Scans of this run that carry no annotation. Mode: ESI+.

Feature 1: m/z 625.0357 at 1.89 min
strong (>30%): 622.0289
medium (5-30%): 540.0063 623.0321
weak (<5%): 393.9707 413.9772 415.9731 455.9867 475.9942 477.9890 541.0090 558.0171

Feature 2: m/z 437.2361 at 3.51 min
strong (>30%): 437.2361
medium (5-30%): 316.1528

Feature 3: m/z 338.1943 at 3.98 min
strong (>30%): 124.0741 163.0289 164.0688 183.0739 189.0448 207.0594 233.0750 251.0755 277.0915

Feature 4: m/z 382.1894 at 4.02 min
strong (>30%): 382.1895
medium (5-30%): 99.0440 207.0579 251.0786 277.0980 305.1492 375.1993 379.1819 379.6783 380.1877

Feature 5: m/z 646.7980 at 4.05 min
strong (>30%): 457.2078 526.7556 535.7609 536.2628 616.7930 646.8004
medium (5-30%): 127.0425 145.0491 161.1352 362.8289 382.8430 430.3318 457.7062 458.2059 512.2402 512.7436 518.2474 518.7460 527.2570 527.7568 528.2465 536.7662 537.2606 556.7666 557.2667 557.7650 565.7766 566.2737 592.3823 593.3887 598.7783 617.2853 617.7953 644.0113
weak (<5%): 412.3164 607.7880

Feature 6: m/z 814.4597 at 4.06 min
strong (>30%): 754.4366 755.4395 814.4587
medium (5-30%): 255.2093 435.2744 545.3471 574.3751 575.3736 592.3851 593.3920 634.3961 652.4088 756.4457
weak (<5%): 97.0284 121.0659 161.0925 178.1216 182.1167 196.1373 256.2161 436.2751 546.3582 574.3104 576.3817 577.3278 578.3408 594.3933 622.0286 635.3980 654.7813 736.4000 755.3227 757.4405 796.4427 797.4621

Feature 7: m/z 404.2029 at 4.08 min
strong (>30%): 404.2021
medium (5-30%): 349.1860 391.1911 401.1913 401.6977
weak (<5%): 179.0344 233.0659 261.1300 305.1548 347.1672 393.2092 402.2018

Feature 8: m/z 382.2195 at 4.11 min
strong (>30%): 111.0471 124.0772 133.0858 144.0743 207.0574 251.0771 260.1292 331.1755 359.6813

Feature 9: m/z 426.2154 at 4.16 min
strong (>30%): 426.2156
medium (5-30%): 161.0628 180.1018 189.0430 260.1136 303.1618 305.1571 347.1659 391.1911 401.1940 419.2218 423.2063 423.7086 424.2095

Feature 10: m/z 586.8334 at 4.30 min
strong (>30%): 89.0608 133.0862 177.1114 261.1332 393.2086 437.2389 481.2654 558.0148
medium (5-30%): 137.0615 155.0665 199.0968 239.1487 331.1789 564.2927

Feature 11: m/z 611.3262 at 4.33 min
strong (>30%): 608.3149 611.3248
medium (5-30%): 133.0845 608.8151 609.3192
weak (<5%): 89.0609 111.0450 137.0606 177.1108 217.1046 261.1318 305.1550 321.1264 341.1554 343.1622 344.1742 349.1853 375.1996 393.2056 412.3268 437.2037 437.2365 438.2371 481.2566 485.2557 510.2892 525.3024 586.2991 586.8073 609.8163

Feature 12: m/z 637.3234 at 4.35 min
strong (>30%): 343.1663 344.1738 633.8410 634.3420 637.3238
medium (5-30%): 345.1770 469.2572 512.2377 634.8438
weak (<5%): 89.0593 133.0877 271.1408 333.0619 346.1790 468.2485 469.1869 470.2621 471.2676 513.2448 514.2516 602.0135 619.3074 633.3470 635.3478

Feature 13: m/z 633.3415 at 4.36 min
strong (>30%): 630.3290 633.3382
medium (5-30%): 343.1664 344.1729 630.8307 631.3301
weak (<5%): 89.0602 133.0856 155.0708 173.0790 177.1130 217.1066 221.1388 243.1239 261.1316 287.1422 305.1541 311.0809 329.1440 345.1767 349.1837 365.1562 366.1551 393.2113 419.2257 437.2425 469.2647 470.2564 481.2574 512.2384 525.2911 608.3132 608.8130 609.3211 631.8315

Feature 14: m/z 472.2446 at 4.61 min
strong (>30%): 180.1020
medium (5-30%): 124.0754 168.0662 168.1009 181.1070 303.1701 345.1456 347.1591 348.1619
weak (<5%): 108.0445 150.0902 169.0705 304.1743 325.1564 346.1366 470.3143 472.2437

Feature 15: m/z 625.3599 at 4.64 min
strong (>30%): 622.0289
medium (5-30%): 540.0062 623.0315
weak (<5%): 331.9553 344.1740 351.9600 393.9710 413.9768 415.9724 455.9877 468.2498 469.2530 475.9938 477.9894 541.0073 558.0168 593.3338 594.3368

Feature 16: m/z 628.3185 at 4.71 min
strong (>30%): 397.2059 468.2481 488.3377 489.3411 548.3569 568.2936 593.3326
medium (5-30%): 100.0392 179.0694 196.0977 210.1151 281.2278 282.2291 299.2336 300.2383 301.1530 317.2457 344.1729 379.1938 398.2077 459.3117 469.2540 470.3231 471.3320 481.2589 488.2782 490.3422 530.3566 549.3620 569.2973 594.3341 595.3335 611.3226 611.6573 625.0343 628.3122

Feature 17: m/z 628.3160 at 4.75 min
strong (>30%): 468.2515 469.2530 593.3353 594.3390
medium (5-30%): 180.1054 301.1549 329.1527 343.1654 344.1714 345.1752 470.2539 488.3345 625.0298
weak (<5%): 89.0590 133.0851 166.0878 168.1034 210.1129 281.2253 303.1732 375.1956 500.2709 501.2798 595.3304

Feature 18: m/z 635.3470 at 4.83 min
strong (>30%): 387.1921 466.2348 468.2506 593.3345
medium (5-30%): 301.1601 343.1653 344.1736 359.1589 388.1938 464.2156 465.2239 467.2383 469.2504 511.2659 512.2739 513.2839 514.2888 591.3180 592.3229 594.3364
weak (<5%): 180.0937 299.1326 302.1595 447.2060 484.2458 510.2591 589.2838 590.2928

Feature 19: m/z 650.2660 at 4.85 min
strong (>30%): 412.3206 472.3429 510.2860 570.3083 592.3861
medium (5-30%): 161.1299 255.2130 353.1751 365.2852 383.2956 394.3124 395.3175 413.3246 414.3234 430.3020 430.3332 454.3293 455.3413 463.2535 492.2829 493.2846 511.2895 512.2991 534.2850 552.2963 553.3004 571.3083 572.3093 590.2495 593.3865 650.2650

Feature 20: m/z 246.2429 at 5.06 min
strong (>30%): 246.2432
medium (5-30%): 88.0760 102.0885 106.0851 228.2341
weak (<5%): 229.2354

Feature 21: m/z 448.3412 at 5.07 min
strong (>30%): 273.2226 430.3349 431.3374 448.3388
medium (5-30%): 121.0999 156.0972 161.1340 180.0983 211.1178 255.2117 256.2121 274.2241 355.2640 383.3003 412.3169 432.3379

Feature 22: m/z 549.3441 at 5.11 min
strong (>30%): 299.1756 300.1831 549.3442
medium (5-30%): 301.1872 424.2577 425.2670 426.2733 547.3541
weak (<5%): 180.1041 227.1565 352.2396 393.2195 422.2486 423.2486 427.2833 429.2361 546.3503

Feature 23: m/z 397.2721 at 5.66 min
strong (>30%): 397.2721
medium (5-30%): 81.0704 189.1672 357.2792 358.2739

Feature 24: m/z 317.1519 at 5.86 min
strong (>30%): 180.1019
medium (5-30%): 120.0774 124.0760 138.0909 149.0595 181.1042 204.0328 206.0487 214.0799 222.0428 224.0598 240.0559 242.0711 243.0727 258.0636
weak (<5%): 160.0425 170.0479 225.0638

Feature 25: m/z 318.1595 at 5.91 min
strong (>30%): 180.1021 224.0602 242.0708
medium (5-30%): 138.0912 181.1038 206.0490 240.0546 243.0740 295.1409
weak (<5%): 83.0841 110.0965 120.0804 121.0889 126.0906 136.1140 162.0909 168.1053 170.0483 188.0335 196.0652 198.0843 204.0317 210.0446 216.0905 222.0416 225.0643 228.0580 246.0467 258.0615

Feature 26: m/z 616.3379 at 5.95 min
strong (>30%): 202.0840 315.1687 327.1686
medium (5-30%): 148.0744 180.1035 316.1714 367.1566 477.9922 540.0056 558.0148
weak (<5%): 181.1032 195.9604 203.0862 247.9295 305.1927 328.1736 331.9572 349.1415 391.9756 393.9699 395.9660 413.2330 413.9716 415.9711 455.9900 456.2185 475.9870 493.1972 494.2008 510.2257 511.2233 547.3318 565.3525

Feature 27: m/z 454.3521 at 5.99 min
strong (>30%): 436.3426 437.3442
medium (5-30%): 142.0843 160.0981 336.2907 378.3052 438.3447 454.3539
weak (<5%): 337.2910

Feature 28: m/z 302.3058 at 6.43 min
strong (>30%): 302.3057
medium (5-30%): 102.0926 106.0851 258.2804 284.2955
weak (<5%): 285.2918

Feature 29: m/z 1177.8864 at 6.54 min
strong (>30%): 357.2796
medium (5-30%): 339.2693 358.2831 375.2898 785.5925 786.5967
weak (<5%): 340.2717 359.2862 376.2931 393.3003 767.5804 768.5854 787.5988

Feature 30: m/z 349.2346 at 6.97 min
strong (>30%): 349.2341
medium (5-30%): 311.1914 329.1988
weak (<5%): 293.1788

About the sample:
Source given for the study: food metagenome
Mass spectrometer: maXis
Study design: Demo dataset of untargeted metabolomics of food and stool samples extracted in ethanol following FoodOmics protocols.
Sample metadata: extract: ethanol; method: C18 RP-UHPLC, positive mode, Bruker maXis Impact
Title: Metabolomics2018 demo data
Tags: food, stool, GFOP
